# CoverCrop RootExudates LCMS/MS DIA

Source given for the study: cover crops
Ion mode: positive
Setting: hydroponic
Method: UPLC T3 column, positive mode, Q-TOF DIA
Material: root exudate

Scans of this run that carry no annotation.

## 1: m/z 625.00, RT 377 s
strong (>30%): 485.1782 571.1785 461.1420 152.1074
medium (5-30%): 254.1909 421.1832 292.1889 222.1282 281.1153 486.1818 238.1594 124.1124 258.2221 265.1075 252.1769 149.0238 207.0655 572.1821 268.2059 266.1907 462.1449 270.2209 205.1008 203.0852 240.1748 159.0118 305.0997 256.2068 329.1363 204.0910 215.0914 84.9599 91.0546 107.0857 157.0854 247.0584

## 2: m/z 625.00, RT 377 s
strong (>30%): 485.1780 571.1783 461.1417
medium (5-30%): 152.1072 421.1829 281.1151 254.1906 486.1819 222.1279 258.2220 572.1824 149.0236 207.0657 265.1075 292.1886 238.1590 252.1761 268.2059 266.1904 270.2215 124.1122 205.1002 462.1451 305.0998 203.0848 159.0118 204.0907 240.1747 242.1909 397.1256 84.9599 247.0586 477.3024 353.2293 202.0779 479.1898

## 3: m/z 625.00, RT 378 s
strong (>30%): 485.1779 571.1782 461.1415 281.1149
medium (5-30%): 254.1905 222.1278 421.1823 149.0235 258.2215 207.0654 268.2059 486.1812 265.1074 572.1812 397.1258 270.2218 152.1071 266.1908 238.1586 242.1907 252.1752 305.0997 240.1744 462.1461 353.2286 205.1002 203.0851 292.1890 256.2061 159.0125 84.9600 261.1114 477.3021 204.0903 453.1155 279.0938

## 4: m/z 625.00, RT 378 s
strong (>30%): 485.1780 571.1785 461.1418 268.2063 222.1280 258.2217 149.0236 207.0651 397.1256 254.1905 265.1076 281.1147 242.1912 421.1815 270.2216 266.1905
medium (5-30%): 252.1753 453.1156 305.1006 572.1819 353.2288 486.1813 240.1747 238.1589 279.0940 261.1111 201.0470 477.3038 462.1464 256.2057 84.9597 269.2084 247.0579 91.0546 205.0998 204.0901

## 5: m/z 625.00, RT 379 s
strong (>30%): 268.2060 461.1414 571.1783 258.2218 222.1277 265.1072 149.0234 207.0654 397.1255 485.1780 254.1905 270.2214 242.1914 266.1905 353.2289 453.1158
medium (5-30%): 305.0999 252.1753 240.1748 421.1808 261.1106 281.1148 236.1440 238.1588 418.3315 201.0472 477.3038 462.1451 572.1821 269.2090 279.0931 84.9599 256.2064 247.0584 229.0478 607.3285

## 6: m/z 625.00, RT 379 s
strong (>30%): 268.2063 461.1417 258.2217 265.1074 571.1786 222.1279 149.0235 207.0656 254.1905 270.2214 353.2291 418.3304 266.1901 242.1913 397.1258 453.1158 236.1438 252.1748
medium (5-30%): 240.1746 305.0999 477.3030 607.3293 201.0468 279.0941 84.9601 238.1589 247.0586 269.2091 369.1951 462.1446 572.1813 261.1105 256.2058 485.1790 259.2248 387.2329

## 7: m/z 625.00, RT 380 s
strong (>30%): 258.2221 353.2295 461.1418 265.1074 254.1906 571.1785 418.3311 207.0658 493.1687 149.0236 270.2218 268.2061 266.1902 380.1829 222.1282 236.1434
medium (5-30%): 252.1754 369.1957 242.1912 607.3290 240.1749 477.3023 259.2245 279.0934 453.1169 256.2063 201.0468 84.9600 572.1818 419.3342 354.2322 462.1457 229.0488 381.1881 91.0545 387.2351

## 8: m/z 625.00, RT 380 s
strong (>30%): 258.2218 493.1676 353.2288 265.1074 380.1830 254.1908 461.1415 207.0654 149.0237 418.3308 266.1906 270.2216 571.1785 252.1750 369.1960
medium (5-30%): 236.1443 268.2059 381.1874 494.1715 607.3270 259.2249 222.1279 242.1909 240.1744 477.3018 354.2321 279.0933 201.0473 91.0541 256.2052 84.9602 462.1469 453.1147 375.2136 255.1954 121.0285

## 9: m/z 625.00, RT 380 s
strong (>30%): 493.1677 380.1831 258.2215 265.1074 353.2294 149.0237 207.0654 254.1905
medium (5-30%): 266.1903 461.1414 270.2217 252.1744 494.1716 369.1941 381.1866 418.3308 121.0286 571.1784 279.0941 607.3278 236.1432 256.2051 240.1745 354.2329 201.0463 259.2245 242.1910 91.0545 268.2051 477.3032 84.9599 453.1151 255.1939 266.1102 222.1277 596.3369

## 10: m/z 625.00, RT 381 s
strong (>30%): 493.1678 149.0235 265.1071 380.1833 207.0655 258.2218
medium (5-30%): 395.0736 353.2292 121.0286 494.1717 254.1906 266.1907 252.1752 270.2216 461.1418 381.1876 369.1953 266.1107 453.1159 240.1749 417.0550 256.2057 268.2057 279.0937 607.3292 201.0472 477.3033 204.9811 91.0545 84.9599 259.2250 150.0267 238.1593 242.1918 229.0469 236.1438

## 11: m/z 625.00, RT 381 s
strong (>30%): 149.0236 493.1680 395.0735 207.0655 265.1073 121.0287 380.1834
medium (5-30%): 494.1712 258.2222 266.1906 254.1908 252.1752 396.0766 270.2220 417.0558 353.2291 150.0270 204.9811 381.1863 411.0387 461.1426 453.1157 229.0495 266.1106 444.1632 256.2057
weak (<5%): 268.2054 208.0687 189.0555 201.0467 607.3291 355.0816 279.0945 305.0999 238.1591 240.1748

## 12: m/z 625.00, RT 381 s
strong (>30%): 149.0235 395.0735 493.1676 207.0654 121.0286 265.1070
medium (5-30%): 396.0767 494.1709 380.1834 258.2213 252.1750 254.1904 266.1906 150.0270 229.0517 417.0560 411.0393 270.2215 151.0325 204.9810 355.0815 266.1105 444.1633 208.0688
weak (<5%): 453.1152 352.9963 381.1867 297.0392 65.0387 149.1470 395.2744 189.0549 461.1414 353.2298 201.0473 495.1747

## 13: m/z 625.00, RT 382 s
strong (>30%): 395.0739 149.0237 493.1683 207.0657 121.0288
medium (5-30%): 265.1075 396.0773 151.0326 494.1720 150.0274 258.2219 380.1836 229.0513 411.0398 254.1909 417.0555 252.1755 355.0815 266.1912 270.2222
weak (<5%): 204.9813 208.0693 395.2749 297.0396 266.1106 352.9973 236.1443 149.1473 65.0389 444.1639 397.0792 233.1114 189.0552 222.1279 240.1747 256.2062

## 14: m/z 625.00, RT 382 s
strong (>30%): 395.0735 149.0235 493.1678 207.0656 121.0287
medium (5-30%): 151.0325 265.1073 396.0770 494.1716 150.0268 254.1908 258.2219 411.0396 417.0553 229.0501 270.2217 355.0818 236.1432
weak (<5%): 252.1750 204.9810 233.1114 266.1906 222.1277 395.2741 208.0687 297.0391 353.2286 266.1104 240.1747 352.9971 149.1469 397.0801 380.1832 65.0386 272.2368 189.0555

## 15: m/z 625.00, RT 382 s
strong (>30%): 395.0741 149.0237 493.1685 151.0327 207.0657 121.0287
medium (5-30%): 265.1077 396.0772 222.1281 494.1722 254.1907 236.1437 258.2220 233.1115 417.0564 270.2216 411.0398 150.0270 204.9812 353.2296 252.1755 229.0507 266.1903 240.1753 355.0816
weak (<5%): 244.2066 152.0357 208.0694 607.3301 272.2375 124.0219 352.9974 297.0403 266.1111 65.0388 109.0113

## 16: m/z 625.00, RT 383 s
strong (>30%): 149.0237 151.0327 395.0739 493.1687 207.0658 222.1282 121.0288 265.1080
medium (5-30%): 236.1436 233.1118 258.2220 254.1909 270.2217 396.0770 494.1718 353.2295 252.1752 266.1911 417.0557 240.1752 244.2068 411.0405 150.0271 223.1317 607.3297 204.9812 124.0222 272.2373 229.0498 152.0357 109.0111 268.2065 207.1035 279.0936 201.0475 455.2277

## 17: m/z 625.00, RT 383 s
strong (>30%): 151.0328 493.1682 149.0236 222.1282 236.1436 265.1076
medium (5-30%): 207.0658 395.0738 258.2222 254.1909 233.1118 270.2217 455.2251 121.0286 252.1751 494.1715 266.1911 240.1750 223.1317 244.2063 353.2296 607.3289 272.2370 207.1036 230.1181 237.1474 221.1203 268.2058 417.0554 201.0463 124.0219 279.0934 148.0401 152.0355 568.2391 256.2062

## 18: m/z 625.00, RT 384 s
strong (>30%): 493.1682 151.0328 222.1282 236.1437 455.2253 265.1083 149.0241
medium (5-30%): 258.2222 270.2224 207.0658 254.1908 494.1714 252.1752 266.1907 230.1180 233.1121 148.0397 240.1752 223.1319 272.2375 237.1474 221.1207 456.2296 207.1050 121.0291 607.3300 268.2059 244.2062 84.9603 279.0927 201.0471 353.2286 238.1583 568.2399 256.2064 395.0732

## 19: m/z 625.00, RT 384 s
strong (>30%): 493.1686 236.1441 455.2259 265.1080 222.1282
medium (5-30%): 494.1724 151.0329 149.0240 207.0660 258.2222 270.2223 254.1913 230.1183 148.0395 252.1748 272.2379 266.1910 456.2297 237.1472 221.1202 223.1327 240.1752 229.0535 279.0942 267.1198 201.0470 268.2067 266.1117 207.1038 233.1119 84.9600 607.3295 441.2106
weak (<5%): 121.0292 495.1755 238.1580

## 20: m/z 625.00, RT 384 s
strong (>30%): 493.1683 265.1078 236.1437 455.2251
medium (5-30%): 494.1717 222.1280 207.0656 272.2378 149.0238 258.2220 270.2218 254.1909 252.1752 230.1179 148.0396 266.1906 151.0331 237.1467 456.2290 441.2092 266.1110 221.1197 229.0666
weak (<5%): 267.1194 495.1755 240.1748 279.0935 201.0470 238.1582 84.9603 316.1908 511.1783 229.0519 268.2062 211.0947 223.1317

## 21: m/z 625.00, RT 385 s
strong (>30%): 493.1676 265.1077
medium (5-30%): 236.1434 494.1712 455.2248 272.2372 207.0657 258.2217 149.0240 252.1750 270.2220 254.1906 222.1275 230.1178 441.2094 229.0630 266.1905 266.1112
weak (<5%): 148.0394 237.1473 495.1754 511.1789 456.2295 221.1198 279.0931 316.1912 497.1422 201.0470 353.2286 240.1747 273.2401 238.1580 189.0563 84.9597 493.3922 247.0686

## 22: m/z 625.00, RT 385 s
strong (>30%): 493.1682 265.1078
medium (5-30%): 494.1716 272.2378 236.1435 207.0658 258.2222 270.2219 149.0236 252.1754 455.2246 254.1906 229.0617 266.1905 222.1284 497.1431 441.2104 266.1109 511.1807
weak (<5%): 495.1756 273.2416 230.1174 247.0693 237.1476 84.9602 279.0948 240.1748 238.1591 316.1901 353.2301 201.0469 493.3930 221.1206 256.2063 148.0395 189.0556

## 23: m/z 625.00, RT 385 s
strong (>30%): 493.1685 265.1083
medium (5-30%): 494.1719 272.2377 207.0662 236.1441 258.2219 270.2221 149.0235 254.1912 252.1754 497.1423 266.1908 511.1789 229.0608 266.1114 495.1774 247.0704
weak (<5%): 273.2407 455.2256 240.1750 480.2561 256.2069 238.1602 222.1276 84.9600 441.2100 279.0942 353.2296 201.0470 521.3288 237.1479 189.0555 493.3931 268.2064 221.1204

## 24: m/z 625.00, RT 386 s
strong (>30%): 493.1689 265.1089
medium (5-30%): 272.2381 494.1725 207.0664 258.2224 270.2228 149.0242 497.1433 236.1440 254.1913 266.1912 511.1803 252.1755 247.0695 229.0602 480.2571 495.1782 240.1749 266.1123 256.2065
weak (<5%): 201.0477 273.2413 279.0936 84.9602 521.3300 238.1595 251.0938 222.1276 268.2067 353.2306 287.1016 259.2259 242.1903 455.2262 512.1843

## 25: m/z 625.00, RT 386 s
strong (>30%): 493.1683 265.1089
medium (5-30%): 272.2377 258.2222 494.1717 270.2220 207.0663 511.1800 497.1423 266.1911 149.0237 254.1907 247.0696 252.1752 240.1752 236.1439 480.2568 495.1800 256.2061 201.0467 279.0939 84.9603 266.1129 273.2406 521.3286 238.1600 268.2061
weak (<5%): 251.0922 431.2622 287.1010 421.1634 601.3193 512.1838 259.2254 229.0687 222.1272

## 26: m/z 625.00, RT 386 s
strong (>30%): 493.1683 265.1094 258.2218 270.2220
medium (5-30%): 266.1908 511.1808 272.2373 207.0663 254.1906 494.1716 149.0237 497.1423 247.0693 240.1751 252.1754 279.0936 84.9602 256.2054 236.1437 268.2054 201.0469 480.2560 431.2599 521.3290 495.1801 601.3190 259.2258 251.0918 238.1597 266.1122 273.2399 512.1835 421.1654 271.2253 287.1010 224.1438

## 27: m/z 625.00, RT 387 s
strong (>30%): 493.1682 265.1096 258.2218 270.2217 266.1904 254.1909 240.1756 207.0660 511.1802
medium (5-30%): 149.0234 272.2372 252.1750 497.1422 494.1714 247.0693 279.0933 268.2053 256.2057 84.9601 201.0465 521.3293 236.1444 431.2604 601.3207 259.2254 210.1284 282.2215 238.1586 495.1790 224.1432 267.1930 266.1142 555.2399 193.0513 480.2594 255.1941

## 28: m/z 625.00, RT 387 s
strong (>30%): 493.1688 258.2222 265.1091 270.2219 266.1908 254.1911 149.0237 207.0663 240.1753 252.1755
medium (5-30%): 272.2379 494.1719 497.1424 511.1808 268.2056 256.2064 84.9599 279.0946 247.0695 201.0467 439.0995 341.0663 193.0508 521.3286 236.1448 259.2252 210.1279 280.2061 282.2218 121.0286 271.2249 251.0930 519.3878 224.1432 555.2429 431.2605

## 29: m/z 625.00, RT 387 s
strong (>30%): 493.1684 258.2222 265.1081 270.2216 149.0239 254.1910
medium (5-30%): 266.1909 207.0661 252.1749 240.1747 494.1715 268.2062 341.0660 497.1423 439.1000 279.0939 272.2370 182.1174 193.0507 303.2051 201.0467 84.9602 256.2058 229.0547 236.1438 521.3297 259.2253 242.1917 280.2058 230.1175 282.2218 148.0392 511.1796 100.0400 121.0291 251.0919

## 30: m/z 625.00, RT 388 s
strong (>30%): 493.1683 258.2221 265.1082 270.2220 149.0239 254.1907
medium (5-30%): 207.0660 252.1749 266.1908 182.1177 303.2041 494.1714 268.2059 240.1748 497.1418 439.0995 341.0661 272.2369 193.0501 230.1179 100.0401 201.0471 279.0938 148.0392 84.9604 256.2056 571.1800 521.3291 236.1433 242.1915 259.2255 280.2057 238.1595 282.2220 251.0928 255.1937

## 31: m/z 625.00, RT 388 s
strong (>30%): 493.1686 258.2220 270.2227 265.1075 254.1910 182.1178 303.2052 149.0239
medium (5-30%): 207.0660 266.1912 494.1721 268.2061 571.1800 252.1752 100.0399 240.1756 497.1419 230.1183 279.0941 148.0399 272.2374 201.0471 84.9603 256.2059 439.1012 524.2126 341.0664 236.1449 193.0503 242.1904 259.2255 238.1595 280.2064 234.1285 250.1594 521.3286

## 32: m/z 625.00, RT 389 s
strong (>30%): 493.1684 258.2219 270.2220 254.1907 265.1078 207.0658 571.1788 182.1178 303.2047 149.0239 266.1909
medium (5-30%): 268.2066 494.1717 252.1750 329.1365 100.0397 240.1747 272.2374 569.1275 234.1273 148.0400 230.1176 279.0940 524.2131 497.1422 84.9598 201.0469 250.1593 256.2063 229.0486 259.2252 572.1819 255.1938 455.2259 271.2262 242.1904

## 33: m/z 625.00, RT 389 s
strong (>30%): 493.1682 258.2219 254.1907 270.2216 265.1072 571.1784 329.1364 455.2249 207.0652 266.1908 149.0236 569.1266 268.2061 303.2044 234.1275 182.1173
medium (5-30%): 461.1422 252.1746 272.2372 494.1726 240.1750 279.0938 524.2113 84.9601 201.0471 256.2059 367.1159 250.1592 100.0396 91.0548 255.1937 259.2251 229.0477 238.1586 572.1813 456.2307

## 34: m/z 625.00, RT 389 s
strong (>30%): 455.2250 329.1368 493.1686 265.1079 258.2221 270.2220 254.1910 461.1422 207.0656 149.0239 266.1910 569.1266 571.1771 234.1282
medium (5-30%): 268.2065 456.2283 272.2375 240.1749 252.1747 279.0943 367.1159 201.0467 524.2132 494.1721 182.1176 330.1390 91.0545 84.9601 303.2046 229.0496 256.2061 105.0343 462.1458 238.1598 128.0620 255.1936

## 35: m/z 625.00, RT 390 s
strong (>30%): 455.2254 329.1364 461.1424 265.1082 207.0659
medium (5-30%): 270.2222 149.0238 254.1910 493.1687 258.2225 456.2293 234.1281 266.1909 569.1273 268.2064 272.2377 462.1464 330.1401 571.1799 240.1754 91.0547 252.1747 279.0949 229.0501 105.0341 201.0476 155.0857 84.9599 377.2409 128.0623 439.1008 367.1152 171.1026 524.2120 115.0547 494.1728

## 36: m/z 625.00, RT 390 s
strong (>30%): 455.2255 461.1423 329.1365 265.1076 207.0657 149.0238
medium (5-30%): 270.2218 258.2220 254.1909 456.2285 493.1692 266.1907 462.1457 234.1282 541.1689 330.1405 272.2372 439.1000 240.1754 252.1753 105.0340 569.1271 268.2054 91.0543 341.0664 189.0546 128.0621 279.0937 193.0500 266.1108 155.0858 201.0470 121.0291 171.1025 115.0541 84.9602

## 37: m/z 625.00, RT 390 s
strong (>30%): 461.1419 455.2254 329.1363 265.1076 149.0235 207.0658 541.1683
medium (5-30%): 270.2222 258.2219 254.1909 462.1451 439.1002 456.2292 266.1905 341.0653 330.1396 493.1694 272.2372 240.1750 252.1750 105.0337 91.0545 189.0552 234.1283 313.1047 266.1117 193.0503 121.0287 128.0619 155.0857 542.1731 268.2061 201.0464 279.0931 84.9602 115.0544

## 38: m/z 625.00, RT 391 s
strong (>30%): 461.1418 329.1362 265.1075 541.1689 149.0235 455.2253 207.0655
medium (5-30%): 270.2218 462.1458 258.2219 254.1904 439.0997 266.1904 542.1721 313.1048 341.0662 330.1400 105.0340 272.2379 252.1749 240.1753 266.1112 189.0549 91.0544 193.0502 456.2278 121.0286 279.0939 268.2059 128.0625 289.1886 493.1694 115.0547 229.0500 84.9601 201.0460

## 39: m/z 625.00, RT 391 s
strong (>30%): 461.1421 541.1682 265.1077 329.1361 149.0237 207.0658
medium (5-30%): 270.2223 542.1719 462.1456 455.2249 254.1907 258.2220 313.1047 266.1911 439.0998 105.0336 330.1402 272.2370 252.1747 189.0555 341.0660 266.1111 91.0546 240.1753 193.0506 121.0288 256.2057 289.1880 373.2186 279.0931 268.2062 84.9599 280.2068 128.0621 201.0472 295.1187

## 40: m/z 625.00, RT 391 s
strong (>30%): 541.1684 461.1419 265.1077 329.1362 207.0659 149.0237
medium (5-30%): 542.1716 270.2224 462.1452 254.1907 313.1049 258.2218 266.1907 105.0340 280.2061 266.1109 272.2369 455.2253 256.2068 330.1396 91.0546 189.0556 252.1749 240.1750 229.0490 439.0999 295.1184 268.2055 373.2188 201.0474 279.0934 289.1893 84.9601 543.1740 121.0287 341.0658
